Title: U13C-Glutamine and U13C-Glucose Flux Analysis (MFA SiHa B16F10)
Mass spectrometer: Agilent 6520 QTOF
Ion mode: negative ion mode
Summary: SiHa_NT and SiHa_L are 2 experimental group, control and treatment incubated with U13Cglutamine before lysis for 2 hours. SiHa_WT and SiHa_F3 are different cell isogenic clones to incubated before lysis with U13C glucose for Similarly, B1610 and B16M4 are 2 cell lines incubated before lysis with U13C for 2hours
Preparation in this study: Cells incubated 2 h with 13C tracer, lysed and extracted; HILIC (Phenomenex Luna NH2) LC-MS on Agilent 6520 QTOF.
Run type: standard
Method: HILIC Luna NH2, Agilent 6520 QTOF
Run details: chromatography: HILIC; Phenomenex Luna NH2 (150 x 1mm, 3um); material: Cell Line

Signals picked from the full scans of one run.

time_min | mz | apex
31.00 | 330.998 | 2.2e3
31.00 | 233.052 | 1.6e3
31.00 | 263.105 | 1.5e3
31.00 | 377.275 | 1.5e3
31.01 | 272.103 | 2.0e3
31.01 | 234.923 | 1.4e3
31.01 | 225.077 | 1.4e3
31.03 | 294.895 | 1.1e3
31.05 | 258.923 | 1.3e3
31.06 | 266.155 | 1.1e3
31.06 | 235.187 | 1.1e3
31.06 | 120.036 | 1.0e3
31.06 | 585.343 | 9.8e2
31.08 | 272.107 | 1.8e3
31.08 | 765.631 | 9.8e2
31.08 | 434.975 | 9.6e2
31.11 | 304.066 | 1.2e3
31.13 | 352.860 | 1.7e3
31.13 | 337.900 | 1.1e3
31.13 | 261.058 | 1.1e3
31.15 | 345.014 | 1.5e3
31.15 | 335.906 | 1.0e3
31.15 | 288.071 | 9.8e2
31.16 | 361.190 | 1.5e3
31.20 | 345.090 | 1.5e3
31.21 | 210.934 | 1.4e3
31.21 | 443.129 | 1.0e3
31.21 | 234.081 | 1.0e3
31.21 | 696.551 | 9.9e2
31.25 | 327.027 | 1.7e3
31.25 | 274.056 | 1.5e3
31.25 | 235.184 | 1.1e3
31.25 | 273.102 | 1.0e3
31.25 | 403.310 | 1.0e3
31.26 | 695.549 | 2.0e3
31.26 | 319.145 | 9.9e2
31.26 | 293.121 | 9.4e2
31.28 | 463.329 | 1.5e3
31.28 | 286.108 | 1.4e3
31.28 | 419.201 | 9.6e2
31.28 | 207.202 | 9.4e2
31.30 | 233.928 | 2.0e3
31.30 | 276.102 | 1.3e3
31.30 | 265.007 | 1.2e3
31.30 | 349.079 | 1.2e3
31.30 | 329.290 | 9.8e2
31.30 | 389.213 | 9.7e2
31.31 | 196.998 | 2.4e3
31.31 | 393.293 | 1.2e3
31.31 | 262.080 | 1.1e3
31.35 | 277.122 | 1.7e3
31.35 | 234.085 | 1.3e3
31.35 | 880.024 | 9.4e2
31.36 | 263.106 | 1.7e3
31.38 | 600.246 | 9.8e2
31.38 | 250.079 | 9.5e2
31.40 | 261.063 | 1.4e3
31.41 | 262.076 | 1.2e3
31.43 | 196.911 | 1.1e3
31.45 | 377.190 | 1.3e3
31.48 | 258.928 | 1.4e3
31.48 | 266.154 | 1.0e3
31.51 | 276.106 | 1.4e3
31.53 | 409.240 | 2.0e3
31.53 | 293.897 | 1.2e3
31.53 | 514.949 | 1.0e3
31.53 | 235.187 | 1.0e3
31.53 | 407.164 | 1.0e3
31.53 | 250.077 | 9.9e2
31.55 | 233.049 | 1.6e3
31.55 | 445.224 | 9.4e2
31.56 | 272.104 | 2.3e3
31.56 | 465.156 | 2.1e3
31.56 | 263.107 | 1.8e3
31.56 | 353.140 | 1.3e3
31.56 | 338.899 | 1.2e3
31.58 | 390.969 | 1.2e3
31.58 | 364.892 | 9.3e2
31.60 | 195.038 | 2.3e3
31.60 | 466.127 | 1.0e3
31.63 | 349.083 | 1.2e3
31.63 | 443.135 | 9.5e2
31.65 | 192.072 | 1.6e3
31.65 | 339.037 | 1.6e3
31.65 | 262.075 | 1.2e3
31.65 | 445.214 | 9.4e2
31.66 | 220.068 | 1.7e3
31.66 | 337.902 | 1.3e3
31.66 | 249.086 | 1.2e3
31.66 | 257.079 | 1.2e3
31.66 | 350.108 | 9.2e2
31.68 | 258.925 | 1.5e3
31.68 | 412.828 | 9.1e2
31.70 | 261.128 | 1.1e3
31.71 | 353.145 | 1.3e3
31.71 | 402.187 | 1.2e3
31.75 | 465.148 | 1.8e3
31.75 | 254.027 | 1.2e3
31.76 | 779.641 | 1.6e3
31.76 | 443.130 | 1.3e3
31.78 | 234.084 | 1.6e3
31.78 | 348.155 | 1.1e3
31.80 | 195.038 | 2.2e3
31.80 | 276.104 | 1.4e3
31.80 | 120.036 | 1.3e3
31.80 | 286.050 | 1.3e3
31.80 | 207.200 | 9.9e2
31.81 | 186.977 | 1.6e3
31.81 | 205.055 | 1.3e3
31.81 | 235.184 | 1.2e3
31.81 | 377.190 | 1.1e3
31.81 | 254.026 | 1.0e3
31.83 | 290.063 | 2.0e3
31.83 | 319.144 | 1.2e3
31.83 | 120.031 | 1.1e3
31.85 | 345.088 | 1.5e3
31.85 | 327.030 | 1.5e3
31.85 | 143.109 | 9.9e2
31.85 | 173.079 | 9.8e2
31.85 | 293.118 | 9.4e2
31.86 | 277.122 | 1.9e3
31.86 | 288.072 | 1.2e3
31.86 | 262.080 | 1.1e3
31.86 | 780.646 | 1.1e3
31.88 | 330.999 | 1.7e3
31.88 | 225.080 | 1.6e3
31.88 | 353.141 | 1.6e3
31.88 | 294.892 | 1.3e3
31.88 | 157.125 | 1.3e3
31.88 | 286.052 | 1.1e3
31.93 | 263.105 | 1.9e3
31.95 | 406.164 | 2.0e3
31.95 | 274.059 | 1.4e3
31.96 | 234.081 | 1.8e3
31.96 | 794.660 | 1.4e3
31.96 | 249.086 | 1.0e3
31.96 | 407.162 | 9.5e2
31.98 | 709.562 | 1.5e3
31.98 | 294.103 | 1.1e3
32.00 | 441.136 | 2.4e3
32.00 | 349.078 | 1.1e3
32.00 | 120.035 | 1.1e3
32.00 | 443.137 | 1.1e3
32.00 | 366.157 | 1.1e3
32.01 | 197.000 | 2.0e3
32.01 | 233.051 | 1.6e3
32.01 | 319.148 | 1.1e3
32.03 | 396.868 | 2.4e3
32.03 | 335.906 | 1.0e3
32.03 | 335.144 | 9.6e2
32.05 | 330.997 | 2.1e3
32.05 | 465.156 | 1.8e3
32.05 | 365.114 | 1.4e3
32.05 | 273.099 | 1.0e3
32.06 | 210.934 | 1.5e3
32.06 | 345.087 | 1.4e3
32.06 | 262.077 | 1.3e3
32.06 | 212.083 | 1.2e3
32.06 | 171.141 | 1.2e3
32.06 | 257.079 | 1.2e3
32.08 | 276.103 | 1.3e3
32.08 | 304.069 | 1.3e3
32.10 | 196.997 | 2.3e3
32.10 | 390.971 | 9.8e2
32.10 | 294.107 | 9.6e2
32.11 | 192.073 | 1.8e3
32.11 | 258.925 | 1.5e3
32.11 | 205.055 | 1.2e3
32.11 | 293.115 | 9.5e2
32.13 | 600.237 | 9.2e2
32.16 | 793.656 | 2.0e3
32.16 | 287.102 | 1.1e3
32.18 | 265.010 | 1.3e3
32.18 | 294.890 | 9.4e2
32.21 | 272.106 | 2.3e3
32.21 | 210.933 | 1.3e3
32.23 | 274.055 | 1.5e3
32.23 | 353.144 | 1.4e3
32.23 | 339.036 | 1.4e3
32.23 | 207.200 | 1.0e3
32.25 | 327.029 | 1.5e3
32.25 | 534.811 | 1.0e3
32.26 | 465.161 | 1.8e3
32.26 | 390.966 | 1.1e3
32.28 | 407.164 | 1.1e3
32.28 | 794.661 | 1.0e3
32.28 | 403.196 | 9.6e2
32.30 | 365.113 | 1.1e3
32.30 | 335.147 | 1.0e3
32.35 | 210.936 | 1.7e3
32.35 | 186.975 | 1.3e3
32.36 | 262.078 | 1.2e3
32.38 | 288.915 | 1.3e3
32.40 | 312.993 | 2.3e3
32.40 | 348.157 | 9.6e2
32.43 | 174.064 | 2.3e3
32.43 | 377.187 | 1.3e3
32.43 | 133.000 | 1.1e3
32.45 | 234.925 | 1.7e3
32.45 | 443.129 | 1.3e3
